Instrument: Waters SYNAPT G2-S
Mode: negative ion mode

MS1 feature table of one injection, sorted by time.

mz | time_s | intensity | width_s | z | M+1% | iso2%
239.129 | 407 | 8.4e2 | 5 | - | - | -
388.180 | 407 | 6.4e2 | 7 | - | - | -
443.230 | 407 | 6.3e2 | 12 | - | - | -
276.129 | 407 | 5.4e2 | 7 | - | - | -
311.153 | 407 | 3.6e2 | 6 | - | - | -
369.157 | 407 | 3.0e2 | 10 | - | - | -
402.158 | 408 | 2.4e3 | 7 | - | - | -
385.187 | 408 | 1.7e3 | 5 | - | - | -
356.154 | 408 | 9.6e2 | 8 | 1 | 38 | -
248.129 | 408 | 7.4e2 | 8 | - | - | -
317.071 | 408 | 6.7e2 | 11 | - | - | -
254.142 | 408 | 4.7e2 | 6 | - | - | -
497.242 | 408 | 4.6e2 | 8 | - | - | -
301.130 | 408 | 3.4e2 | 5 | - | - | -
376.998 | 409 | 2.6e3 | 9 | 1 | 20 | 9
270.171 | 409 | 1.7e3 | 6 | - | - | -
215.129 | 409 | 1.4e3 | 6 | - | - | -
314.106 | 409 | 8.5e2 | 7 | - | - | -
297.041 | 409 | 7.5e2 | 11 | - | - | -
390.196 | 409 | 5.4e2 | 7 | - | - | -
397.223 | 409 | 4.7e2 | 5 | - | - | -
325.203 | 409 | 4.6e2 | 31 | - | - | -
409.192 | 409 | 4.6e2 | 10 | - | - | -
497.205 | 409 | 4.0e2 | 8 | - | - | -
207.994 | 409 | 3.8e2 | 16 | - | - | -
208.099 | 409 | 3.7e2 | 7 | - | - | -
267.091 | 409 | 3.6e2 | 10 | - | - | -
247.099 | 409 | 3.0e2 | 14 | - | - | -
255.161 | 410 | 4.9e3 | 3 | - | - | -
233.095 | 410 | 3.8e3 | 10 | 1 | 11 | -
328.123 | 410 | 3.5e3 | 3 | - | - | -
294.111 | 410 | 3.4e3 | 5 | - | - | -
330.139 | 410 | 2.8e3 | 4 | 1 | 17 | -
157.087 | 410 | 2.1e3 | 11 | - | - | -
162.023 | 410 | 2.0e3 | 4 | - | - | -
296.187 | 410 | 9.6e2 | 7 | - | - | -
281.046 | 410 | 5.3e2 | 8 | - | - | -
351.109 | 410 | 4.4e2 | 17 | - | - | -
291.037 | 410 | 4.1e2 | 10 | - | - | -
346.987 | 410 | 3.2e2 | 10 | - | - | -
439.198 | 411 | 4.2e3 | 5 | - | - | -
275.006 | 411 | 3.4e3 | 11 | 1 | 15 | 13
399.204 | 411 | 2.5e3 | 3 | - | - | -
417.213 | 411 | 2.4e3 | 4 | - | - | -
500.229 | 411 | 1.0e3 | 7 | - | - | -
441.213 | 411 | 6.6e2 | 8 | - | - | -
348.185 | 411 | 6.4e2 | 6 | - | - | -
265.109 | 411 | 5.2e2 | 17 | - | - | -
535.054 | 411 | 4.8e2 | 31 | - | - | -
327.091 | 411 | 4.6e2 | 6 | - | - | -
526.284 | 411 | 4.6e2 | 5 | - | - | -
588.213 | 411 | 4.1e2 | 22 | - | - | -
547.019 | 411 | 3.5e2 | 24 | - | - | -
242.140 | 412 | 4.0e3 | 3 | - | - | -
955.457 | 412 | 1.7e3 | 8 | 1 | 51 | -
551.252 | 412 | 1.2e3 | 4 | - | - | -
263.132 | 412 | 9.0e2 | 4 | - | - | -
293.103 | 412 | 6.1e2 | 5 | - | - | -
294.134 | 412 | 4.5e2 | 6 | - | - | -
391.153 | 412 | 4.4e2 | 18 | - | - | -
257.012 | 412 | 3.6e2 | 16 | - | - | -
335.152 | 412 | 3.2e2 | 9 | - | - | -
331.177 | 413 | 1.8e3 | 3 | - | - | -
347.165 | 413 | 1.5e3 | 7 | 1 | 29 | -
201.113 | 413 | 1.4e3 | 4 | - | - | -
397.061 | 413 | 1.3e3 | 9 | 1 | 20 | -
427.235 | 413 | 1.0e3 | 3 | - | - | -
429.249 | 413 | 9.5e2 | 8 | - | - | -
449.222 | 413 | 9.3e2 | 5 | - | - | -
351.055 | 413 | 5.5e2 | 9 | - | - | -
425.219 | 413 | 4.9e2 | 5 | - | - | -
463.200 | 413 | 3.8e2 | 6 | - | - | -
283.062 | 414 | 4.1e3 | 10 | 1 | 24 | -
327.218 | 414 | 2.9e3 | 11 | - | - | -
228.161 | 414 | 2.0e3 | 4 | - | - | -
300.126 | 414 | 1.6e3 | 3 | - | - | -
289.021 | 414 | 1.4e3 | 11 | - | - | -
325.125 | 414 | 1.4e3 | 3 | - | - | -
231.034 | 414 | 1.1e3 | 11 | - | - | -
268.038 | 414 | 1.0e3 | 10 | - | - | -
239.165 | 414 | 5.9e2 | 5 | - | - | -
258.992 | 414 | 5.4e2 | 35 | - | - | -
287.150 | 414 | 5.3e2 | 5 | - | - | -
383.208 | 414 | 4.7e2 | 30 | - | - | -
361.129 | 414 | 4.3e2 | 9 | - | - | -
195.046 | 414 | 4.0e2 | 23 | - | - | -
391.178 | 414 | 3.8e2 | 12 | - | - | -
241.145 | 414 | 3.6e2 | 13 | - | - | -
431.229 | 415 | 2.6e3 | 6 | 1 | 39 | -
381.192 | 415 | 2.2e3 | 5 | - | - | -
271.156 | 415 | 2.2e3 | 5 | - | - | -
377.165 | 415 | 9.6e2 | 6 | - | - | -
253.049 | 415 | 7.0e2 | 13 | - | - | -
393.157 | 415 | 7.0e2 | 7 | - | - | -
395.139 | 415 | 6.7e2 | 9 | - | - | -
395.206 | 415 | 3.1e2 | 10 | - | - | -
266.140 | 417 | 3.4e3 | 5 | 1 | 14 | -
427.072 | 417 | 2.9e3 | 8 | 1 | 24 | -
229.145 | 417 | 1.4e3 | 5 | - | - | -
262.145 | 417 | 1.4e3 | 5 | - | - | -
361.004 | 417 | 1.1e3 | 8 | 1 | 24 | -
345.156 | 417 | 9.9e2 | 5 | - | - | -
288.001 | 417 | 7.3e2 | 12 | - | - | -
251.096 | 417 | 6.7e2 | 12 | - | - | -
419.223 | 417 | 4.6e2 | 8 | - | - | -
259.011 | 417 | 4.0e2 | 8 | - | - | -
359.166 | 417 | 3.0e2 | 10 | - | - | -
319.177 | 418 | 4.1e3 | 4 | - | - | -
193.035 | 418 | 1.3e3 | 5 | - | - | -
349.038 | 418 | 1.2e3 | 7 | - | - | -
369.156 | 418 | 1.1e3 | 7 | - | - | -
269.082 | 418 | 9.2e2 | 5 | - | - | -
411.979 | 418 | 8.9e2 | 61 | - | - | -
211.098 | 418 | 5.1e2 | 7 | - | - | -
211.134 | 418 | 5.0e2 | 6 | - | - | -
493.248 | 418 | 3.5e2 | 7 | - | - | -
349.203 | 418 | 3.3e2 | 8 | - | - | -
582.273 | 419 | 1.1e3 | 9 | 1 | 35 | -
351.219 | 419 | 8.8e2 | 6 | - | - | -
370.169 | 419 | 8.2e2 | 7 | 1 | 41 | -
409.186 | 419 | 5.7e2 | 7 | - | - | -
195.069 | 419 | 4.6e2 | 13 | - | - | -
547.241 | 419 | 4.6e2 | 11 | - | - | -
531.068 | 419 | 3.8e2 | 17 | - | - | -
500.729 | 419 | 3.8e2 | 14 | - | - | -
299.096 | 419 | 3.4e2 | 7 | - | - | -
634.238 | 419 | 3.3e2 | 8 | - | - | -
328.123 | 420 | 3.1e3 | 8 | 1 | 17 | -
513.072 | 420 | 2.6e3 | 54 | - | - | -
407.173 | 420 | 9.4e2 | 5 | - | - | -
367.177 | 420 | 8.6e2 | 11 | 1 | 24 | -
393.029 | 420 | 8.5e2 | 9 | - | - | -
314.108 | 420 | 7.6e2 | 10 | - | - | -
323.154 | 420 | 4.8e2 | 14 | - | - | -
349.166 | 421 | 3.1e3 | 15 | 1 | 23 | -
411.165 | 421 | 3.0e3 | 3 | - | - | -
405.265 | 421 | 1.2e3 | 6 | - | - | -
254.997 | 421 | 1.1e3 | 11 | - | - | -
279.161 | 421 | 6.8e2 | 3 | - | - | -
367.013 | 421 | 5.7e2 | 6 | - | - | -
314.054 | 421 | 5.3e2 | 8 | - | - | -
354.137 | 421 | 4.0e2 | 5 | - | - | -
312.127 | 421 | 3.8e2 | 10 | - | - | -
413.182 | 421 | 3.7e2 | 17 | - | - | -
175.040 | 421 | 3.4e2 | 8 | - | - | -
223.040 | 421 | 3.3e2 | 6 | - | - | -
309.173 | 421 | 3.2e2 | 10 | - | - | -
267.066 | 422 | 3.5e3 | 7 | 1 | 21 | -
301.165 | 422 | 1.7e3 | 5 | - | - | -
252.043 | 422 | 1.2e3 | 8 | - | - | -
429.158 | 422 | 1.0e3 | 6 | 1 | 34 | -
395.172 | 422 | 8.9e2 | 4 | - | - | -
497.238 | 422 | 3.8e2 | 10 | - | - | -
338.042 | 422 | 3.0e2 | 36 | - | - | -
364.998 | 423 | 4.1e3 | 13 | 1 | 22 | -
238.145 | 423 | 2.5e3 | 6 | - | - | -
207.070 | 423 | 2.4e3 | 14 | - | - | -
653.265 | 423 | 1.1e3 | 4 | - | - | -
514.076 | 423 | 8.0e2 | 47 | - | - | -
323.150 | 423 | 6.3e2 | 10 | - | - | -
286.044 | 423 | 6.1e2 | 14 | - | - | -
327.051 | 423 | 5.1e2 | 11 | - | - | -
427.200 | 423 | 3.6e2 | 8 | - | - | -
250.145 | 424 | 2.3e3 | 12 | - | - | -
208.074 | 424 | 1.5e3 | 5 | - | - | -
387.165 | 424 | 7.8e2 | 4 | - | - | -
362.983 | 424 | 5.3e2 | 9 | - | - | -
330.237 | 424 | 4.9e2 | 5 | - | - | -
322.116 | 424 | 3.2e2 | 9 | - | - | -
407.009 | 425 | 4.4e3 | 10 | 1 | 19 | 10
957.509 | 425 | 3.5e3 | 3 | - | - | -
185.118 | 425 | 7.4e2 | 4 | - | - | -
297.076 | 425 | 6.3e2 | 10 | - | - | -
959.516 | 425 | 6.2e2 | 3 | - | - | -
294.111 | 425 | 6.1e2 | 9 | - | - | -
215.038 | 425 | 3.3e2 | 13 | - | - | -
291.123 | 425 | 3.2e2 | 6 | - | - | -
400.998 | 425 | 3.1e2 | 15 | - | - | -
285.040 | 426 | 3.2e3 | 12 | - | - | -
549.235 | 426 | 2.8e3 | 4 | - | - | -
308.126 | 426 | 1.6e3 | 4 | - | - | -
377.034 | 426 | 1.4e3 | 9 | - | - | -
441.214 | 426 | 1.3e3 | 5 | - | - | -
262.109 | 426 | 1.3e3 | 6 | - | - | -
384.160 | 426 | 6.4e2 | 4 | - | - | -
413.221 | 426 | 5.8e2 | 8 | - | - | -
283.025 | 426 | 4.3e2 | 10 | - | - | -
180.912 | 426 | 3.9e2 | 57 | - | - | -
366.997 | 426 | 3.6e2 | 10 | - | - | -
496.275 | 427 | 4.1e3 | 7 | 1 | 33 | -
309.134 | 427 | 2.3e3 | 10 | 1 | 17 | -
284.032 | 427 | 2.2e3 | 10 | - | - | -
383.027 | 427 | 5.5e2 | 9 | - | - | -
529.174 | 427 | 4.8e2 | 3 | - | - | -
270.172 | 429 | 3.6e3 | 6 | - | - | -
295.155 | 429 | 3.5e3 | 5 | 1 | 11 | -
195.139 | 429 | 3.3e3 | 5 | - | - | -
331.176 | 429 | 2.0e3 | 6 | - | - | -
353.125 | 429 | 1.6e3 | 14 | 1 | 21 | -
268.156 | 429 | 1.4e3 | 6 | - | - | -
193.090 | 429 | 8.0e2 | 12 | - | - | -
335.132 | 429 | 6.3e2 | 6 | - | - | -
275.094 | 429 | 4.0e2 | 12 | - | - | -
116.034 | 429 | 3.9e2 | 7 | - | - | -
264.125 | 430 | 3.0e3 | 5 | - | - | -
380.975 | 430 | 2.9e3 | 9 | 1 | 19 | -
329.234 | 430 | 2.3e3 | 6 | - | - | -
253.145 | 430 | 1.9e3 | 14 | 1 | 22 | -
470.187 | 430 | 9.5e2 | 9 | - | - | -
533.231 | 430 | 6.8e2 | 8 | - | - | -
301.017 | 430 | 5.9e2 | 8 | - | - | -
619.313 | 430 | 5.3e2 | 8 | - | - | -
302.144 | 430 | 5.3e2 | 12 | - | - | -
1011.510 | 430 | 4.4e2 | 4 | - | - | -
304.068 | 430 | 4.2e2 | 7 | - | - | -
397.221 | 430 | 3.3e2 | 13 | - | - | -
225.149 | 431 | 2.6e3 | 3 | - | - | -
344.154 | 431 | 2.3e3 | 12 | - | - | -
290.143 | 431 | 1.7e3 | 10 | - | - | -
315.181 | 431 | 1.5e3 | 3 | - | - | -
307.191 | 431 | 9.7e2 | 8 | - | - | -
413.038 | 431 | 3.6e2 | 9 | - | - | -
238.144 | 432 | 2.1e3 | 7 | - | - | -
425.181 | 432 | 1.5e3 | 10 | 1 | 15 | -
393.156 | 432 | 8.9e2 | 10 | - | - | -
263.129 | 432 | 7.7e2 | 13 | - | - | -
353.199 | 432 | 5.8e2 | 9 | - | - | -
345.192 | 433 | 1.1e3 | 4 | - | - | -
410.201 | 433 | 9.5e2 | 7 | - | - | -
509.305 | 433 | 6.6e2 | 4 | - | - | -
439.162 | 433 | 4.6e2 | 5 | - | - | -
333.192 | 434 | 2.7e3 | 4 | - | - | -
342.139 | 434 | 2.3e3 | 22 | 1 | 19 | -
349.039 | 434 | 1.6e3 | 7 | - | - | -
243.160 | 434 | 1.6e3 | 3 | - | - | -
275.096 | 434 | 6.5e2 | 14 | - | - | -
296.188 | 434 | 4.1e2 | 10 | - | - | -
387.148 | 434 | 3.8e2 | 6 | - | - | -
415.234 | 434 | 3.3e2 | 9 | - | - | -
979.494 | 435 | 1.7e3 | 5 | 1 | 39 | -
228.160 | 435 | 1.7e3 | 4 | - | - | -
377.235 | 435 | 9.5e2 | 5 | - | - | -
197.155 | 435 | 6.3e2 | 7 | - | - | -
400.086 | 435 | 4.1e2 | 11 | - | - | -
313.063 | 435 | 4.0e2 | 12 | - | - | -
368.154 | 435 | 3.1e2 | 16 | - | - | -
309.171 | 435 | 2.9e2 | 14 | - | - | -
240.161 | 436 | 1.5e3 | 5 | - | - | -
399.203 | 436 | 1.3e3 | 3 | - | - | -
309.102 | 436 | 1.3e3 | 14 | 1 | 30 | -
174.956 | 436 | 1.1e3 | 64 | - | - | -
329.107 | 436 | 8.6e2 | 9 | - | - | -
392.993 | 436 | 7.2e2 | 12 | 1 | 29 | -
351.019 | 436 | 5.2e2 | 5 | - | - | -
369.192 | 437 | 1.6e3 | 4 | 1 | 17 | -
283.062 | 437 | 1.1e3 | 4 | - | - | -
358.132 | 437 | 5.3e2 | 10 | - | - | -
624.323 | 437 | 3.6e2 | 8 | - | - | -
270.051 | 437 | 3.3e2 | 13 | - | - | -
311.224 | 437 | 3.0e2 | 15 | - | - | -
381.028 | 437 | 3.0e2 | 10 | - | - | -
226.145 | 438 | 4.2e3 | 7 | - | - | -
413.182 | 438 | 3.5e3 | 5 | - | - | -
252.161 | 438 | 3.0e3 | 5 | - | - | -
365.197 | 438 | 2.5e3 | 5 | 1 | 21 | -
243.160 | 438 | 2.4e3 | 5 | - | - | -
313.112 | 438 | 7.0e2 | 15 | - | - | -
279.160 | 438 | 5.7e2 | 8 | - | - | -
361.166 | 438 | 5.4e2 | 11 | - | - | -
541.031 | 438 | 5.2e2 | 13 | - | - | -
343.050 | 438 | 4.7e2 | 12 | - | - | -
358.135 | 438 | 3.8e2 | 10 | - | - | -
345.170 | 438 | 3.5e2 | 7 | - | - | -
359.063 | 439 | 1.3e3 | 7 | - | - | -
183.102 | 439 | 1.1e3 | 8 | - | - | -
311.187 | 439 | 9.9e2 | 6 | - | - | -
236.096 | 439 | 7.3e2 | 12 | - | - | -
258.993 | 439 | 4.1e2 | 9 | - | - | -
367.214 | 439 | 2.9e2 | 25 | - | - | -
593.299 | 441 | 4.4e3 | 4 | - | - | -
325.203 | 441 | 9.6e2 | 6 | - | - | -
563.253 | 441 | 3.1e2 | 5 | - | - | -
130.966 | 442 | 4.9e2 | 41 | - | - | -
413.220 | 442 | 3.8e2 | 6 | - | - | -
491.158 | 443 | 2.3e3 | 3 | - | - | -
264.124 | 443 | 1.6e3 | 8 | - | - | -
241.145 | 443 | 9.9e2 | 5 | - | - | -
233.119 | 443 | 6.1e2 | 9 | - | - | -
319.118 | 443 | 5.5e2 | 6 | - | - | -
353.197 | 443 | 4.0e2 | 5 | - | - | -
395.008 | 443 | 3.3e2 | 10 | - | - | -
207.138 | 443 | 3.3e2 | 7 | - | - | -
525.249 | 444 | 5.0e3 | 4 | 1 | 30 | -
377.198 | 444 | 1.0e3 | 4 | - | - | -
183.139 | 444 | 7.8e2 | 5 | - | - | -
311.151 | 444 | 4.2e2 | 7 | - | - | -
567.259 | 444 | 3.9e2 | 8 | - | - | -
359.208 | 444 | 3.7e2 | 4 | - | - | -
141.055 | 444 | 3.1e2 | 7 | - | - | -
1113.554 | 445 | 3.6e3 | 3 | 1 | 48 | 20
1067.548 | 445 | 3.4e3 | 5 | 1 | 64 | 18
447.240 | 445 | 1.2e3 | 7 | 1 | 42 | -
193.087 | 445 | 7.4e2 | 6 | - | - | -
381.193 | 445 | 7.4e2 | 4 | - | - | -
395.206 | 446 | 7.4e2 | 18 | - | - | -
249.085 | 447 | 4.0e2 | 10 | - | - | -
207.994 | 447 | 3.1e2 | 71 | - | - | -
351.055 | 448 | 4.1e3 | 8 | 1 | 14 | 4
361.167 | 448 | 1.0e3 | 8 | 1 | 26 | -
395.209 | 449 | 1.1e3 | 4 | - | - | -
296.096 | 449 | 4.7e2 | 12 | - | - | -
266.141 | 449 | 4.4e2 | 5 | - | - | -
293.140 | 450 | 2.7e3 | 22 | 1 | 26 | -
277.145 | 450 | 1.1e3 | 6 | - | - | -
281.176 | 450 | 1.0e3 | 4 | - | - | -
409.189 | 450 | 4.5e2 | 6 | - | - | -
389.198 | 452 | 1.4e3 | 4 | - | - | -
323.023 | 452 | 5.4e2 | 8 | - | - | -
349.169 | 452 | 4.4e2 | 9 | - | - | -
253.018 | 452 | 3.5e2 | 9 | - | - | -
303.127 | 453 | 1.0e3 | 10 | 1 | 21 | -
335.186 | 453 | 8.5e2 | 9 | - | - | -
403.177 | 453 | 6.7e2 | 8 | - | - | -
323.025 | 453 | 5.2e2 | 7 | - | - | -
279.198 | 453 | 5.0e2 | 4 | - | - | -
405.194 | 453 | 4.8e2 | 5 | - | - | -
311.223 | 454 | 3.6e3 | 4 | - | - | -
349.203 | 454 | 6.3e2 | 6 | - | - | -
398.127 | 454 | 6.2e2 | 6 | - | - | -
383.209 | 454 | 3.4e2 | 9 | - | - | -
267.124 | 454 | 2.9e2 | 5 | - | - | -
379.013 | 455 | 1.7e3 | 8 | 1 | 14 | -
255.103 | 455 | 7.9e2 | 6 | - | - | -
403.048 | 455 | 7.0e2 | 8 | - | - | -
455.011 | 455 | 2.9e2 | 7 | - | - | -
358.170 | 455 | 2.9e2 | 6 | - | - | -
283.061 | 456 | 4.2e3 | 8 | 1 | 20 | 3
389.271 | 456 | 1.2e3 | 6 | - | - | -
268.038 | 456 | 1.2e3 | 7 | - | - | -
309.171 | 456 | 1.1e3 | 5 | - | - | -
351.018 | 456 | 1.0e3 | 9 | - | - | -
305.142 | 456 | 9.3e2 | 10 | 1 | 20 | -
385.079 | 456 | 5.9e2 | 7 | - | - | -
921.490 | 456 | 4.9e2 | 3 | - | - | -
422.984 | 456 | 4.7e2 | 15 | - | - | -
271.061 | 456 | 4.0e2 | 11 | - | - | -
547.018 | 456 | 3.1e2 | 38 | - | - | -
237.113 | 457 | 1.8e3 | 14 | 1 | 14 | -
199.997 | 457 | 1.7e3 | 94 | 2 | 31 | -
526.040 | 457 | 4.4e2 | 24 | - | - | -
146.961 | 457 | 3.6e2 | 16 | - | - | -
367.159 | 457 | 3.1e2 | 9 | - | - | -
615.356 | 458 | 1.6e3 | 3 | - | - | -
372.186 | 458 | 3.4e2 | 5 | - | - | -
361.079 | 459 | 1.7e3 | 9 | 1 | 19 | -
309.207 | 459 | 1.0e3 | 4 | - | - | -
259.064 | 459 | 9.7e2 | 9 | - | - | -
355.123 | 459 | 4.8e2 | 9 | - | - | -
349.166 | 459 | 4.1e2 | 11 | - | - | -
602.192 | 459 | 3.1e2 | 14 | - | - | -
334.011 | 459 | 2.9e2 | 6 | - | - | -
213.977 | 459 | 2.9e2 | 15 | - | - | -
343.213 | 460 | 1.2e3 | 5 | - | - | -
377.197 | 460 | 1.2e3 | 19 | 1 | 28 | -
549.235 | 460 | 3.9e2 | 8 | - | - | -
291.037 | 460 | 3.7e2 | 7 | - | - | -
702.282 | 461 | 2.5e3 | 12 | 1 | 37 | 17
317.107 | 461 | 4.2e2 | 6 | - | - | -
350.035 | 461 | 3.6e2 | 10 | - | - | -
279.196 | 461 | 3.3e2 | 6 | - | - | -
209.085 | 463 | 3.2e3 | 11 | 1 | 8 | -
333.171 | 463 | 2.9e3 | 12 | 1 | 20 | -
238.052 | 463 | 3.3e2 | 6 | - | - | -
393.194 | 463 | 3.2e2 | 16 | - | - | -
223.171 | 464 | 4.7e2 | 9 | - | - | -
526.250 | 464 | 3.3e2 | 14 | - | - | -
275.059 | 465 | 1.3e3 | 10 | 1 | 13 | -
453.211 | 466 | 4.9e3 | 3 | - | - | -
328.159 | 466 | 4.4e2 | 19 | - | - | -
375.182 | 467 | 6.0e2 | 5 | 1 | 31 | -
394.170 | 467 | 5.3e2 | 7 | - | - | -
277.111 | 467 | 4.6e2 | 14 | - | - | -
553.280 | 467 | 3.8e2 | 6 | - | - | -
351.182 | 468 | 3.9e3 | 6 | 1 | 26 | -
304.159 | 468 | 6.1e2 | 14 | - | - | -
417.194 | 468 | 3.2e2 | 9 | - | - | -
253.145 | 468 | 2.9e2 | 5 | - | - | -
257.049 | 469 | 7.7e2 | 3 | - | - | -
200.994 | 469 | 3.2e2 | 15 | - | - | -
401.160 | 470 | 1.2e3 | 4 | - | - | -
953.442 | 470 | 5.0e2 | 36 | - | - | -
498.290 | 471 | 3.6e3 | 12 | 1 | 29 | 9
390.142 | 471 | 1.3e3 | 9 | 1 | 28 | -
265.109 | 471 | 3.2e2 | 9 | - | - | -
333.008 | 474 | 1.2e3 | 54 | 1 | 17 | -
464.104 | 474 | 6.2e2 | 9 | - | - | -
463.233 | 474 | 4.2e2 | 6 | - | - | -
474.110 | 474 | 4.0e2 | 8 | - | - | -
402.113 | 474 | 3.0e2 | 7 | - | - | -
412.141 | 475 | 2.2e3 | 11 | 1 | 28 | 7
